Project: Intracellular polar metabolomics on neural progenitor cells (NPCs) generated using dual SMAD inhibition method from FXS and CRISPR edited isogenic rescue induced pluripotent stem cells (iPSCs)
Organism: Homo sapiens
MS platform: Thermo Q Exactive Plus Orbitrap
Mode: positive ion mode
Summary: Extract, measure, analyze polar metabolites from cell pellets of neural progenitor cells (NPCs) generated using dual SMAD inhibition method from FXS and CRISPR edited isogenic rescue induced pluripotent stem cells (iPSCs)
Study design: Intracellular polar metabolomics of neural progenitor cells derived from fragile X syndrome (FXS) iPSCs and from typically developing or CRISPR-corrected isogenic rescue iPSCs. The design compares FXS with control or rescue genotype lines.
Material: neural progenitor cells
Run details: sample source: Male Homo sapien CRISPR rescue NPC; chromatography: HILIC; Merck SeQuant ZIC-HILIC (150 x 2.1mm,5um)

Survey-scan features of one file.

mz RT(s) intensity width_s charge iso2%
137.071 394 2.1e5 124 - -
230.150 394 2.0e5 20 - -
182.129 394 1.9e5 60 - -
136.087 394 1.7e5 47 - -
310.176 394 1.6e5 27 - -
316.189 394 1.6e5 23 - -
184.108 394 9.4e4 46 - -
208.108 394 9.3e4 39 - -
223.108 394 8.6e4 23 - -
214.126 394 7.9e4 10 - -
141.051 394 7.9e4 39 - -
221.092 394 7.1e4 6 - -
85.076 396 3.4e5 72 - -
160.097 396 1.4e5 23 - -
189.160 396 1.4e5 52 - -
209.092 396 1.3e5 20 - -
362.101 396 1.2e5 24 - -
247.128 396 1.1e5 33 - -
161.071 396 9.0e4 46 - -
136.112 396 8.2e4 9 - -
184.144 396 8.0e4 42 - -
103.123 396 7.5e4 40 - -
225.123 396 7.3e4 11 - -
270.109 396 6.4e4 11 - -
194.084 397 5.6e5 66 1 -
177.102 397 3.1e5 60 - -
293.170 397 1.8e5 14 - -
119.118 397 1.5e5 46 - -
210.124 397 1.3e5 62 - -
365.105 397 1.2e5 30 - -
381.079 397 9.8e4 16 - -
236.139 397 6.2e4 13 - -
354.168 399 3.2e5 17 - -
322.054 399 2.6e5 17 - -
125.107 399 2.0e5 62 - -
345.224 399 1.5e5 17 - -
154.086 399 1.3e5 67 - -
445.164 399 1.3e5 20 - -
194.092 399 1.2e5 64 - -
142.106 399 1.2e5 66 - -
156.149 399 1.0e5 30 - -
128.090 399 1.0e5 46 - -
187.144 399 9.9e4 42 - -
88.095 399 8.9e4 39 - -
152.082 399 8.2e4 46 - -
116.032 400 4.2e5 11 - -
116.112 400 3.7e5 13 - -
251.054 400 1.9e5 60 - -
191.081 400 1.3e5 66 - -
786.163 400 1.1e5 9 - -
268.186 400 1.1e5 33 - -
371.121 400 1.0e5 13 - -
138.052 401 4.2e5 13 - -
378.132 401 2.7e5 10 1 -
384.143 401 2.2e5 7 - -
184.181 401 2.1e5 27 - -
71.062 401 1.5e5 11 - -
293.116 401 1.2e5 19 - -
270.144 401 1.2e5 20 - -
118.134 401 1.2e5 9 - -
224.091 401 1.2e5 14 - -
390.147 401 1.1e5 7 - -
158.040 401 1.1e5 30 - -
297.079 401 8.8e4 7 - -
327.158 403 3.3e5 16 - -
98.060 403 2.9e5 17 - -
368.166 403 2.8e5 10 - -
449.169 403 2.4e5 11 - -
252.048 403 2.3e5 36 - -
310.107 403 1.8e5 11 - -
264.191 403 1.4e5 54 - -
182.092 403 1.4e5 49 - -
275.101 403 1.3e5 7 - -
129.139 403 1.1e5 89 - -
209.149 403 1.1e5 43 - -
220.093 403 1.1e5 16 - -
222.116 403 9.8e4 13 - -
200.139 403 8.6e4 20 - -
188.092 403 8.1e4 39 - -
161.128 403 8.1e4 54 - -
203.175 404 6.1e5 62 - -
160.034 404 5.5e5 17 - -
140.068 404 3.3e5 16 - -
255.155 404 3.2e5 24 - -
80.050 404 3.0e5 37 - -
111.044 404 2.8e5 14 - -
79.042 404 2.5e5 23 - -
161.165 404 1.8e5 21 - -
150.091 404 1.4e5 17 - -
166.134 404 1.3e5 69 - -
210.112 404 1.1e5 60 - -
164.128 404 8.4e4 16 - -
154.134 406 5.7e5 70 - -
198.112 406 3.6e5 13 - -
283.132 406 3.0e5 14 - -
150.077 406 3.0e5 37 - -
130.123 406 2.3e5 63 - -
229.118 406 2.2e5 43 - -
153.138 406 1.9e5 21 - -
216.123 406 1.6e5 19 - -
162.091 406 1.6e5 19 - -
208.133 406 1.5e5 67 - -
246.112 406 1.3e5 13 - -
128.126 406 1.3e5 24 - -
252.191 406 1.1e5 33 - -
164.107 406 1.0e5 16 - -
278.247 406 1.0e5 59 - -
169.133 406 9.9e4 20 - -
315.206 406 9.9e4 11 - -
223.107 406 6.6e4 13 - -
84.081 407 3.6e5 59 - -
211.105 407 3.4e5 11 - -
212.139 407 2.8e5 16 - -
208.144 407 2.6e5 69 - -
192.113 407 2.2e5 11 - -
142.086 407 2.1e5 17 - -
116.091 407 1.7e5 13 - -
149.128 407 1.6e5 64 - -
247.106 407 1.5e5 73 - -
179.154 407 1.4e5 19 - -
197.092 407 1.0e5 13 - -
83.050 407 9.8e4 13 - -
112.095 407 8.7e4 16 - -
162.076 407 7.6e4 11 - -
144.113 409 3.9e5 33 - -
126.091 409 2.6e5 16 - -
202.180 409 2.6e5 104 - -
181.097 409 2.5e5 74 - -
191.186 409 2.2e5 41 - -
228.101 409 1.9e5 13 - -
141.121 409 1.7e5 83 - -
283.175 409 1.6e5 19 - -
140.071 409 1.3e5 13 - -
185.128 409 1.2e5 24 - -
131.082 409 9.3e4 13 - -
180.113 409 9.1e4 13 - -
148.116 409 8.7e4 9 - -
310.114 409 8.5e4 36 - -
178.086 409 8.3e4 36 - -
259.190 409 6.4e4 9 - -
95.049 410 2.6e5 16 - -
216.084 410 1.4e5 13 - -
428.275 410 1.1e5 14 - -
450.154 410 8.1e4 7 - -
452.880 410 8.0e4 39 - -
226.045 411 3.4e5 17 - -
288.203 411 2.8e5 11 - -
183.160 411 8.2e4 10 - -
177.095 411 7.9e4 9 - -
132.065 411 7.1e4 6 - -
239.248 411 6.9e4 13 - -
117.068 413 4.9e5 10 - -
114.103 413 4.1e5 67 - -
146.165 413 2.8e5 92 - -
142.097 413 2.2e5 20 - -
121.065 413 2.2e5 21 - -
206.102 413 1.8e5 10 - -
136.087 413 1.2e5 11 - -
158.117 413 1.1e5 59 - -
239.160 413 1.0e5 70 - -
245.113 413 8.7e4 9 - -
210.196 414 2.7e5 106 - -
225.144 414 1.9e5 40 - -
178.133 414 1.7e5 64 - -
193.154 414 1.4e5 72 - -
164.092 414 1.1e5 13 - -
186.076 414 1.0e5 17 - -
129.066 414 9.7e4 7 - -
133.076 414 9.1e4 10 - -
209.092 414 8.9e4 9 - -
457.190 414 6.9e4 10 - -
209.139 414 6.5e4 10 - -
215.102 414 6.4e4 9 - -
282.202 414 5.9e4 13 - -
417.270 416 2.0e5 13 - -
279.159 416 9.4e4 11 - -
229.154 417 4.7e5 14 - -
121.076 417 1.4e5 49 - -
167.154 419 2.4e5 110 - -
146.106 420 4.7e5 6 - -
218.113 420 2.3e5 16 - -
416.373 420 1.7e5 20 - -
240.095 420 1.4e5 20 - -
179.064 420 1.4e5 167 - -
183.079 420 1.1e5 26 - -
126.128 420 7.5e4 11 - -
146.132 421 5.3e5 9 - -
106.106 421 3.7e5 31 - -
128.954 421 2.7e5 19 - -
223.165 421 1.7e5 96 - -
233.063 421 1.5e5 9 - -
246.127 421 1.3e5 16 - -
255.101 421 1.3e5 10 - -
87.036 421 1.2e5 16 - -
87.070 421 8.4e4 14 - -
146.129 423 6.7e5 19 - -
146.104 423 5.9e5 11 - -
146.173 423 5.2e5 11 - -
97.992 423 3.3e5 84 - -
164.067 423 2.5e5 46 - -
